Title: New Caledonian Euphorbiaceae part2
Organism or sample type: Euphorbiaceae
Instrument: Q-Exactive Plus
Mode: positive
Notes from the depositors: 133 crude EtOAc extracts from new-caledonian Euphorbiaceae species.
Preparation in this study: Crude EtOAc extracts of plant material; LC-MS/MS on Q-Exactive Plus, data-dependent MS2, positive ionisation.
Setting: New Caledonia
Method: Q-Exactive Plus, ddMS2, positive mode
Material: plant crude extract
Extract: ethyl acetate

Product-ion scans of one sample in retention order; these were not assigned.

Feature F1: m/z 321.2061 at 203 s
peak_mz, INTENSITY
81.0703, 9
93.0702, 9
95.0859, 27
107.0857, 10
119.0856, 18
121.1012, 29
133.1010, 18
135.0803, 29
135.1166, 17
145.1010, 32
157.1009, 19
159.1167, 26
169.1005, 37
171.1167, 24
173.1319, 27
183.1168, 33
185.1326, 69
197.1326, 20
199.1485, 10
229.1945, 9
239.1793, 100
257.1898, 51

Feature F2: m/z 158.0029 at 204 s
peak_mz, INTENSITY
55.9352, 23
72.9378, 4
73.9456, 2
74.9382, 4
78.9976, 20
88.9690, 4
90.9482, 6
97.0080, 28
106.9923, 100
107.9507, 5
114.9718, 3
115.9644, 12
116.0055, 2
117.9350, 2
117.9597, 7
125.0027, 96
125.9611, 3
128.9510, 30
130.0079, 2
135.9454, 15
146.9614, 8
153.9561, 5

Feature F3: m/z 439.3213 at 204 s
peak_mz, INTENSITY
81.0704, 40
85.0653, 52
95.0859, 85
107.0859, 100
109.1015, 76
119.0858, 80
121.1015, 83
131.0856, 39
133.1013, 91
135.1170, 43
145.1013, 64
147.1168, 69
157.1014, 46
159.1170, 91
161.1324, 65
171.1169, 56
173.1326, 63
185.1325, 56
187.1480, 45
199.1480, 44
201.1638, 44
203.1427, 39

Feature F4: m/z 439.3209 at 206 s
peak_mz, INTENSITY
81.0704, 46
85.0652, 43
95.0860, 79
107.0859, 94
109.1015, 72
119.0856, 70
121.1012, 81
133.1011, 90
135.1168, 46
145.1013, 83
147.1169, 71
157.1012, 62
159.1167, 100
161.1326, 71
171.1165, 39
173.1323, 84
175.1472, 39
185.1321, 52
187.1483, 56
199.1480, 46
201.1635, 43
203.1432, 57

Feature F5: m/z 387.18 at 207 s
peak_mz, INTENSITY
55.9352, 17
71.9300, 7
72.9378, 18
90.9482, 14
102.9481, 7
116.9639, 7
128.9637, 14
131.9872, 8
143.9869, 7
158.0032, 8
182.0393, 11
200.0495, 11
228.0444, 17
331.1359, 7
333.1512, 23
349.1462, 27
351.1622, 100
352.1655, 12
367.1571, 68
368.1609, 7
369.1727, 81
370.1765, 10

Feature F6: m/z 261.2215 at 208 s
peak_mz, INTENSITY
67.0549, 39
79.0548, 35
81.0705, 64
91.0548, 19
93.0704, 65
95.0861, 65
105.0704, 28
107.0860, 51
109.1016, 34
119.0860, 29
121.1015, 89
131.0860, 22
133.1014, 33
135.1171, 66
145.1013, 26
147.1170, 40
149.1329, 28
159.1169, 22
161.1328, 37
173.1325, 20
243.2112, 40
261.2217, 100

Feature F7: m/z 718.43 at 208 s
peak_mz, INTENSITY
55.9351, 16
71.9299, 7
72.9378, 14
90.9481, 15
102.9480, 5
128.9636, 11
129.9715, 7
131.9870, 6
142.9788, 5
143.9869, 13
144.9585, 6
158.0024, 6
172.0183, 6
182.0393, 8
200.0498, 18
214.0651, 38
228.0443, 100
246.0551, 15
351.1621, 15
369.1726, 59
386.1788, 13
387.1828, 41

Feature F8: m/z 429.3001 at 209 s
peak_mz, INTENSITY
95.0858, 47
107.0859, 49
109.1014, 34
119.0857, 46
121.1016, 44
133.1012, 74
135.1168, 31
145.1012, 47
147.1167, 42
159.1167, 39
161.1328, 29
171.1168, 44
173.1327, 42
175.1123, 28
175.1479, 28
177.1278, 45
185.1326, 28
259.2063, 30
271.2058, 100
393.2801, 28
411.2907, 31
429.3011, 27

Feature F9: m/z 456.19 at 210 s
peak_mz, INTENSITY
63.9794, 12
81.0703, 12
93.0704, 11
95.0860, 18
105.0701, 10
107.0858, 21
109.1014, 19
119.0856, 20
121.1014, 20
131.0855, 11
133.1010, 21
135.1169, 19
145.1011, 15
147.1168, 24
159.1167, 21
161.1323, 15
173.1325, 20
175.1478, 12
185.1323, 14
187.1479, 16
199.1485, 10
456.1921, 100

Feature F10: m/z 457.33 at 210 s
peak_mz, INTENSITY
63.9526, 63
81.0704, 39
93.0702, 43
95.0859, 69
107.0860, 84
109.1015, 69
119.0857, 73
121.1015, 97
133.1012, 89
135.1168, 62
145.1012, 62
147.1167, 84
159.1167, 82
161.1326, 68
171.1168, 48
173.1324, 100
175.1475, 63
185.1327, 66
187.1478, 46
189.1272, 45
199.1481, 40
203.1433, 44

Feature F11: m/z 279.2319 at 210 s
peak_mz, INTENSITY
55.0549, 15
61.0114, 14
67.0549, 61
69.0705, 31
79.0546, 15
81.0704, 100
83.0859, 17
93.0704, 29
95.0860, 92
107.0859, 26
109.1015, 57
119.0859, 13
121.1013, 33
123.1168, 20
133.1013, 15
135.1169, 32
147.1169, 11
149.0233, 48
149.1325, 14
161.1325, 15
261.2215, 12
279.2323, 12

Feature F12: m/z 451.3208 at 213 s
peak_mz, INTENSITY
63.9563, 30
95.0859, 43
107.0859, 53
109.1015, 40
119.0857, 74
121.1014, 47
131.0855, 43
133.1012, 100
135.1169, 38
145.1013, 59
147.1168, 49
157.1011, 42
159.1169, 72
161.1327, 55
171.1170, 55
173.1326, 67
175.1482, 32
185.1325, 44
187.1479, 40
189.1273, 26
199.1482, 40
201.1637, 51

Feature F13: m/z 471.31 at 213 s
peak_mz, INTENSITY
63.9822, 72
81.0704, 51
95.0859, 51
107.0859, 72
109.1015, 49
119.0857, 92
121.1014, 68
131.0856, 46
133.1013, 100
135.1169, 52
137.0597, 86
145.1012, 68
147.1168, 79
157.1015, 54
159.1166, 82
161.1326, 55
171.1170, 53
173.1326, 56
185.1325, 47
187.1478, 47
189.1274, 54
271.2048, 63

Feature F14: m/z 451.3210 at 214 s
peak_mz, INTENSITY
95.0859, 47
105.0701, 32
107.0858, 58
109.1014, 52
119.0857, 75
121.1013, 50
131.0856, 43
133.1012, 100
135.1169, 41
145.1012, 53
147.1168, 56
157.1012, 51
159.1168, 79
161.1325, 60
171.1167, 59
173.1325, 60
175.1482, 36
185.1325, 48
187.1480, 42
189.1275, 30
199.1484, 33
201.1640, 39

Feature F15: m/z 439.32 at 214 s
peak_mz, INTENSITY
63.9220, 68
81.0703, 43
93.0702, 43
95.0859, 68
107.0859, 67
109.1016, 68
119.0858, 67
121.1014, 77
133.1013, 73
135.1166, 44
145.1012, 81
147.1169, 83
157.1011, 47
159.1168, 100
161.1327, 55
171.1164, 54
173.1324, 70
175.1485, 43
185.1324, 62
187.1478, 50
199.1487, 37
201.1640, 41

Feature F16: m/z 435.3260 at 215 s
peak_mz, INTENSITY
93.0703, 48
95.0860, 82
105.0703, 48
107.0858, 71
109.1016, 55
119.0857, 91
121.1014, 67
133.1013, 100
135.1170, 52
145.1012, 72
147.1169, 60
157.1013, 66
159.1169, 80
161.1324, 57
171.1168, 67
173.1325, 77
185.1325, 69
187.1480, 71
197.1324, 51
199.1483, 66
417.3170, 69
435.3271, 89

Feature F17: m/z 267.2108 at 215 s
peak_mz, INTENSITY
81.0704, 13
93.0703, 10
95.0860, 15
105.0702, 9
107.0858, 11
109.1014, 11
119.0857, 17
121.1013, 9
131.0856, 11
143.0856, 10
145.1012, 18
157.1013, 13
159.1168, 17
169.1011, 14
171.1168, 17
173.1325, 14
183.1168, 18
185.1325, 18
197.1325, 23
211.1480, 25
225.1636, 15
267.2105, 100

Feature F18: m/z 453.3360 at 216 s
peak_mz, INTENSITY
63.9578, 64
81.0702, 45
93.0706, 43
95.0859, 70
107.0859, 67
109.1014, 59
119.0857, 76
121.1014, 68
131.0855, 47
133.1013, 100
145.1013, 74
147.1165, 64
157.1010, 53
159.1169, 73
161.1324, 63
171.1169, 41
173.1326, 59
175.1485, 57
185.1323, 58
187.1483, 49
197.1326, 46
199.1481, 46

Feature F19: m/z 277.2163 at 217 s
peak_mz, INTENSITY
63.9295, 19
67.0549, 23
81.0704, 42
83.0496, 69
93.0704, 38
95.0860, 45
105.0702, 23
107.0859, 36
109.1014, 50
119.0856, 36
121.1013, 97
123.1171, 27
133.1012, 24
135.0807, 28
135.1167, 60
145.1015, 19
149.0960, 24
161.1324, 36
175.1481, 30
241.1952, 32
259.2059, 41
277.2158, 100

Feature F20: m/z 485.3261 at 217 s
peak_mz, INTENSITY
95.0860, 89
107.0857, 78
109.1014, 63
119.0854, 87
121.1015, 89
133.1011, 100
135.1170, 46
145.1015, 58
147.1169, 89
157.1011, 58
159.1172, 80
161.1325, 64
171.1169, 54
173.1326, 59
175.1480, 41
177.1274, 45
183.1170, 44
185.1326, 50
187.1486, 50
197.1324, 54
199.1481, 50
203.1431, 45

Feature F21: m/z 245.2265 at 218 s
peak_mz, INTENSITY
55.0550, 14
69.0705, 20
81.0704, 58
83.0860, 14
93.0703, 27
95.0859, 60
97.1015, 48
107.0858, 51
109.1014, 54
119.0859, 14
121.1014, 47
123.1170, 42
133.1012, 18
135.1169, 49
137.1325, 15
147.1168, 19
149.1325, 100
161.1323, 27
163.1481, 82
175.1481, 54
189.1638, 48
245.2263, 70

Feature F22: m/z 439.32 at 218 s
peak_mz, INTENSITY
81.0704, 59
95.0860, 100
105.0704, 45
107.0859, 72
109.1016, 73
119.0858, 93
121.1014, 75
123.1171, 47
133.1013, 95
135.1169, 59
145.1013, 64
147.1170, 75
149.1325, 43
159.1169, 84
161.1326, 72
171.1167, 43
173.1326, 83
175.1481, 62
185.1327, 48
187.1484, 49
189.1637, 43
199.1484, 48

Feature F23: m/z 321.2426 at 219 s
peak_mz, INTENSITY
63.9542, 71
81.0704, 54
83.0497, 89
93.0703, 41
95.0860, 84
105.0702, 41
107.0859, 83
109.1016, 73
119.0857, 56
121.1013, 75
123.1171, 36
133.1015, 49
135.0804, 36
135.1171, 53
137.0957, 28
145.1014, 26
147.1169, 61
149.1321, 34
151.1122, 35
159.1168, 29
161.1326, 66
321.2430, 100

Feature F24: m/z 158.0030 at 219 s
peak_mz, INTENSITY
55.9352, 21
63.0028, 2
72.9378, 3
73.9455, 2
74.9382, 5
76.9335, 2
78.9976, 20
88.9690, 3
90.9482, 4
97.0081, 28
106.9923, 100
107.9509, 4
114.9719, 3
115.9644, 13
117.9350, 3
117.9597, 7
125.0027, 91
125.9612, 2
128.9509, 27
135.9454, 14
146.9614, 6
153.9560, 4

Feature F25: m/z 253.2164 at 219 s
peak_mz, INTENSITY
55.0550, 43
57.0706, 22
67.0549, 45
69.0705, 100
81.0704, 84
83.0861, 78
93.0704, 30
95.0860, 86
97.0653, 17
97.1016, 58
105.0702, 16
107.0859, 29
109.1015, 51
111.1171, 18
119.0858, 24
121.1015, 48
123.1170, 23
133.1013, 34
135.1169, 45
147.1169, 24
161.1325, 16
217.1949, 18

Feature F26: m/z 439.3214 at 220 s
peak_mz, INTENSITY
85.0654, 49
95.0860, 70
107.0860, 68
109.1016, 65
119.0859, 71
121.1015, 79
133.1014, 94
135.1171, 63
145.1014, 59
147.1170, 79
157.1014, 50
159.1170, 81
161.1327, 60
171.1170, 66
173.1327, 100
175.1484, 50
185.1326, 55
187.1485, 56
191.1433, 56
199.1484, 46
201.1640, 48
203.1433, 49

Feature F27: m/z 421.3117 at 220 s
peak_mz, INTENSITY
95.0863, 72
107.0863, 56
109.1018, 64
119.0861, 82
121.1018, 60
133.1018, 73
135.1173, 47
145.1017, 60
147.1174, 60
157.1019, 51
159.1174, 92
161.1331, 48
171.1174, 70
173.1332, 100
175.1488, 44
183.1175, 44
185.1331, 66
187.1488, 68
199.1490, 58
201.1644, 65
403.3010, 59
421.3108, 87

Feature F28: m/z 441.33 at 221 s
peak_mz, INTENSITY
81.0707, 51
85.0656, 68
93.0706, 47
95.0863, 87
107.0862, 81
109.1019, 86
119.0861, 85
121.1017, 100
133.1018, 100
135.1173, 71
145.1017, 81
147.1173, 88
157.1018, 50
159.1173, 82
160.1207, 51
161.1334, 64
171.1173, 69
173.1331, 100
174.1364, 71
185.1334, 54
187.1493, 62
191.1437, 48

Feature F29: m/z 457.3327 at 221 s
peak_mz, INTENSITY
81.0708, 39
93.0709, 43
95.0866, 58
107.0866, 66
109.1020, 71
119.0862, 48
121.1020, 100
123.1179, 44
133.1020, 79
135.1176, 87
145.1019, 59
147.1179, 60
149.1331, 38
159.1175, 61
161.1336, 56
171.1177, 47
173.1336, 58
175.1491, 93
177.1653, 37
185.1335, 49
199.1492, 45
203.1447, 42

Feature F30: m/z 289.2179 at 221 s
peak_mz, INTENSITY
69.0709, 16
81.0709, 25
93.0710, 17
95.0865, 62
107.0865, 33
109.1021, 27
121.1020, 40
123.1177, 22
133.1019, 29
135.1176, 44
147.1177, 46
149.1334, 32
159.1179, 24
161.1334, 31
163.1490, 18
173.1335, 31
187.1493, 44
193.1233, 18
201.1650, 17
219.1394, 20
243.2121, 100
289.2181, 35

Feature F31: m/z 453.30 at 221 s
peak_mz, INTENSITY
81.0707, 46
95.0862, 80
105.0704, 43
107.0862, 87
109.1018, 86
119.0861, 100
121.1017, 97
133.1016, 96
135.1174, 70
145.1017, 80
147.1174, 98
157.1018, 53
159.1174, 87
161.1329, 65
171.1173, 66
173.1332, 64
175.1487, 45
185.1331, 56
187.1487, 65
199.1489, 59
201.1648, 49
203.1431, 45

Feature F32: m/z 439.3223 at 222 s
peak_mz, INTENSITY
63.9832, 63
85.0655, 40
95.0862, 41
107.0863, 48
109.1017, 39
119.0860, 63
121.1016, 68
133.1017, 85
135.1174, 48
145.1017, 55
147.1171, 52
157.1021, 46
159.1174, 76
161.1327, 54
171.1174, 67
173.1328, 100
175.1486, 47
187.1481, 64
191.1435, 62
199.1490, 41
203.1435, 43
421.3119, 42

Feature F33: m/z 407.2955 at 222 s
peak_mz, INTENSITY
81.0703, 48
95.0861, 85
105.0701, 51
107.0860, 74
109.1017, 80
119.0859, 86
121.1015, 83
133.1015, 100
145.1014, 96
147.1170, 81
157.1013, 54
159.1169, 82
161.1326, 61
171.1173, 72
173.1326, 83
175.1491, 49
183.1171, 48
185.1327, 62
187.1119, 74
187.1480, 78
199.1483, 61
389.2823, 57

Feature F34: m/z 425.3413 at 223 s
peak_mz, INTENSITY
81.0704, 65
95.0860, 100
107.0859, 74
109.1015, 75
119.0858, 63
121.1015, 84
123.1170, 46
133.1013, 71
135.1170, 70
147.1170, 64
149.1325, 42
159.1170, 50
161.1326, 67
163.1484, 43
173.1327, 64
175.1482, 65
185.1326, 42
187.1481, 57
189.1640, 53
203.1793, 63
217.1949, 49
407.3309, 50

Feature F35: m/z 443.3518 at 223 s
peak_mz, INTENSITY
81.0705, 52
95.0860, 90
105.0704, 41
107.0857, 80
109.1017, 68
119.0858, 94
121.1014, 100
123.1170, 50
133.1013, 88
135.1170, 85
145.1012, 53
147.1172, 67
149.1327, 50
159.1169, 69
161.1327, 87
173.1329, 76
175.1483, 94
187.1486, 69
189.1640, 60
201.1641, 51
203.1798, 45
407.3312, 42

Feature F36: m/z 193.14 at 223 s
peak_mz, INTENSITY
72.0451, 4
100.0762, 7
119.0495, 100
120.0527, 16
193.1419, 11

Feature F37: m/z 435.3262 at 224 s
peak_mz, INTENSITY
81.0705, 51
95.0860, 65
105.0703, 45
107.0860, 76
119.0860, 58
121.1016, 66
131.0860, 40
133.1014, 62
135.1170, 47
145.1012, 84
147.1170, 61
157.1006, 44
159.1169, 72
171.1167, 55
173.1324, 49
183.1169, 49
185.1325, 67
187.1484, 41
199.1483, 67
225.1639, 45
417.3169, 100
435.3283, 66

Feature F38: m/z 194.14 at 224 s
peak_mz, INTENSITY
72.0450, 4
100.0761, 6
101.0794, 5
119.0495, 52
120.0527, 100
121.0552, 8

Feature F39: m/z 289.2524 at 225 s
peak_mz, INTENSITY
67.0548, 14
69.0705, 12
81.0704, 40
93.0704, 19
95.0859, 50
105.0703, 11
107.0859, 32
109.1015, 37
119.0857, 13
121.1014, 25
123.1170, 31
133.1013, 13
135.1168, 21
137.1325, 11
147.1169, 14
149.1325, 52
161.1326, 16
163.1481, 100
175.1484, 17
189.1640, 10
271.2416, 15
289.2524, 16

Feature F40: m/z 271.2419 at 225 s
peak_mz, INTENSITY
69.0705, 13
81.0705, 27
93.0704, 12
95.0860, 50
105.0703, 16
107.0859, 26
109.1016, 86
119.0858, 20
121.1015, 28
123.1171, 17
133.1014, 21
135.1171, 15
147.1170, 23
149.1326, 38
161.1326, 30
163.1482, 47
175.1483, 39
187.1482, 13
189.1638, 17
201.1640, 25
215.1796, 35
271.2421, 100

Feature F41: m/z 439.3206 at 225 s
peak_mz, INTENSITY
81.0705, 46
95.0860, 81
107.0861, 69
109.1015, 70
119.0859, 100
121.1015, 75
123.0808, 45
133.1014, 78
135.1170, 59
145.1013, 72
147.1170, 82
157.1012, 44
159.1170, 74
161.1327, 72
171.1167, 55
173.1324, 90
177.1276, 47
185.1325, 74
187.1481, 73
199.1482, 49
403.3000, 71
421.3100, 68

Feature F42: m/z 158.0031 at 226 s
peak_mz, INTENSITY
55.9351, 20
63.0028, 2
72.9377, 3
74.9381, 6
76.9335, 2
78.9976, 18
88.9690, 3
90.9482, 4
97.0080, 25
106.9923, 100
107.9508, 4
114.9717, 3
115.9643, 13
117.9350, 2
117.9597, 7
125.0027, 83
128.9509, 24
135.9454, 12
146.9613, 6
153.9557, 3
158.0026, 2

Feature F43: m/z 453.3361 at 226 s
peak_mz, INTENSITY
63.9564, 50
81.0705, 62
93.0704, 46
95.0860, 93
105.0705, 49
107.0859, 90
109.1014, 91
119.0858, 82
121.1015, 91
133.1015, 100
135.1171, 71
145.1011, 93
147.1170, 94
157.1011, 44
159.1167, 89
161.1328, 62
171.1171, 58
173.1326, 80
175.1482, 60
185.1329, 47
187.1481, 79
201.1643, 56

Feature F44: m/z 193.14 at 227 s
peak_mz, INTENSITY
72.0450, 4
100.0761, 8
119.0494, 100
120.0527, 16
193.1418, 11

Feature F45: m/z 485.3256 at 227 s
peak_mz, INTENSITY
95.0858, 71
105.0700, 40
107.0859, 77
109.1015, 50
119.0856, 100
121.1014, 67
123.1173, 38
131.0859, 38
133.1013, 85
135.1168, 49
145.1013, 64
147.1169, 60
157.1007, 40
159.1169, 47
161.1324, 68
171.1168, 49
173.1326, 100
185.1325, 46
187.1481, 52
191.1431, 43
199.1123, 37
225.1638, 85

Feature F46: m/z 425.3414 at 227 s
peak_mz, INTENSITY
64.0325, 63
81.0703, 75
93.0702, 49
95.0859, 96
105.0704, 46
107.0858, 79
109.1014, 74
119.0857, 62
121.1014, 89
133.1012, 100
135.1168, 69
145.1011, 62
147.1167, 80
149.1323, 52
159.1165, 65
161.1323, 79
163.1481, 40
173.1325, 54
175.1479, 46
187.1483, 52
189.1640, 45
201.1637, 47

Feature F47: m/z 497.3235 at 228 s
peak_mz, INTENSITY
63.9529, 9
63.9567, 4
135.1173, 1
467.3128, 58
468.3157, 8
497.3251, 100

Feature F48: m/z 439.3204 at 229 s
peak_mz, INTENSITY
63.9799, 67
81.0704, 44
93.0701, 48
95.0858, 86
105.0701, 44
107.0858, 93
109.1015, 77
119.0856, 84
121.1014, 81
123.1168, 40
133.1013, 100
135.1166, 51
145.1015, 65
147.1168, 69
159.1166, 84
161.1326, 61
171.1168, 51
173.1327, 85
175.1483, 48
185.1322, 48
187.1489, 53
199.1494, 46

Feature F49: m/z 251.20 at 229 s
peak_mz, INTENSITY
55.0550, 16
67.0549, 77
69.0705, 12
79.0547, 14
81.0704, 91
83.0860, 11
93.0703, 19
95.0859, 100
97.1016, 23
107.0859, 22
109.1015, 90
119.0858, 9
121.1014, 18
123.1171, 28
125.0963, 11
133.1013, 14
135.1169, 16
145.1011, 10
149.1324, 7
215.1795, 8
233.1898, 12
251.2006, 12

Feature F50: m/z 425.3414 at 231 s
peak_mz, INTENSITY
81.0704, 59
93.0703, 41
95.0859, 100
105.0701, 36
107.0858, 87
109.1017, 69
119.0858, 60
121.1012, 74
123.1172, 37
133.1009, 67
135.1170, 67
145.1011, 51
147.1170, 68
149.1325, 40
159.1167, 69
161.1322, 56
173.1326, 66
175.1481, 40
185.1333, 40
187.1482, 58
199.1482, 30
201.1641, 31

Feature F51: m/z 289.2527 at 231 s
peak_mz, INTENSITY
63.9988, 11
67.0548, 13
69.0705, 14
81.0704, 37
83.0862, 8
93.0703, 17
95.0859, 42
105.0700, 12
107.0859, 33
109.1014, 35
119.0860, 14
121.1014, 28
123.1170, 32
133.1013, 15
135.1168, 21
147.1167, 12
149.1325, 47
161.1324, 15
163.1480, 100
175.1481, 17
271.2416, 13
289.2519, 18

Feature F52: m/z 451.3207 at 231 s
peak_mz, INTENSITY
81.0704, 33
93.0704, 36
95.0859, 49
105.0703, 34
107.0860, 59
109.1016, 39
119.0857, 75
121.1015, 39
131.0856, 40
133.1012, 60
135.1166, 30
145.1012, 98
147.1168, 84
157.1014, 33
159.1168, 53
171.1165, 53
173.1324, 52
185.1328, 48
187.1479, 34
199.1481, 32
349.2518, 45
377.2837, 100

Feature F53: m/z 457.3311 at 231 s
peak_mz, INTENSITY
81.0704, 34
85.0653, 75
95.0859, 52
107.0858, 63
109.1014, 49
119.0857, 81
121.1012, 77
133.1012, 96
135.1169, 54
145.1011, 100
147.1168, 77
149.1324, 41
159.1169, 69
161.1324, 74
171.1170, 36
173.1324, 47
175.1481, 52
185.1327, 49
187.1478, 49
189.1276, 33
199.1479, 35
203.1428, 62

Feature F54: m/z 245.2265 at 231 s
peak_mz, INTENSITY
55.0550, 12
69.0705, 14
81.0704, 39
83.0860, 13
93.0703, 17
95.0860, 43
97.1016, 48
107.0858, 36
109.1015, 29
121.1014, 32
123.1170, 26
133.1011, 8
135.1169, 36
137.1324, 9
147.1170, 13
149.1325, 100
161.1326, 22
163.1481, 97
164.1516, 8
175.1482, 43
189.1637, 46
245.2263, 64

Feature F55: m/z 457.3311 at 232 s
peak_mz, INTENSITY
85.0653, 99
95.0860, 58
107.0859, 52
109.1016, 58
119.0858, 92
121.1014, 77
123.1169, 31
133.1012, 100
135.1168, 61
145.1012, 100
147.1168, 88
149.1326, 43
159.1170, 74
161.1326, 71
171.1170, 37
173.1326, 61
175.1481, 50
185.1325, 49
187.1480, 51
189.1274, 34
199.1484, 32
203.1430, 65

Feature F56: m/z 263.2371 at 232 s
peak_mz, INTENSITY
69.0705, 36
81.0704, 65
83.0859, 23
93.0703, 25
95.0859, 100
97.1016, 24
107.0858, 48
109.1014, 70
119.0856, 22
121.1013, 52
123.1169, 43
133.1015, 23
135.1169, 49
137.1325, 61
139.1117, 25
149.1324, 68
161.1323, 31
163.1479, 47
175.1482, 48
189.1636, 61
245.2263, 66
263.2366, 46

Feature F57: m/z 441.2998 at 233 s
peak_mz, INTENSITY
95.0859, 43
105.0702, 29
107.0858, 38
109.1015, 33
119.0858, 37
121.1014, 42
133.1013, 41
135.1168, 51
145.1012, 41
147.1168, 92
159.1168, 44
161.1321, 35
163.1117, 57
165.1275, 48
173.1325, 33
175.1117, 100
177.1274, 41
187.1482, 35
193.1225, 48
205.1586, 86
365.2837, 41
395.2950, 32

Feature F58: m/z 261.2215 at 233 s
peak_mz, INTENSITY
81.0704, 34
93.0703, 19
95.0859, 58
105.0701, 17
107.0859, 34
109.1015, 32
111.0807, 51
119.0857, 27
121.1014, 33
123.0806, 51
133.1013, 30
135.1169, 29
147.1168, 32
149.1326, 20
159.1169, 23
161.1324, 21
173.1327, 37
187.1481, 37
189.1638, 49
201.1635, 18
243.2107, 100
261.2213, 67

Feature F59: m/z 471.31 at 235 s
peak_mz, INTENSITY
64.0303, 73
81.0704, 64
95.0860, 89
107.0860, 85
109.1014, 92
119.0857, 83
121.1014, 84
133.1014, 83
135.1169, 60
145.1014, 67
147.1168, 73
155.0704, 100
157.1012, 41
159.1170, 77
161.1325, 59
171.1173, 46
173.1325, 62
175.1482, 58
185.1324, 49
187.1484, 54
193.0500, 68
205.1594, 41

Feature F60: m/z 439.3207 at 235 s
peak_mz, INTENSITY
81.0704, 60
93.0703, 54
95.0860, 87
107.0859, 96
109.1016, 86
119.0858, 68
121.1014, 78
133.1013, 94
135.1169, 62
145.1012, 83
147.1170, 77
149.1327, 46
157.1015, 52
159.1169, 100
161.1323, 67
171.1169, 55
173.1328, 70
175.1483, 60
185.1326, 65
187.1486, 60
199.1481, 53
201.1642, 47
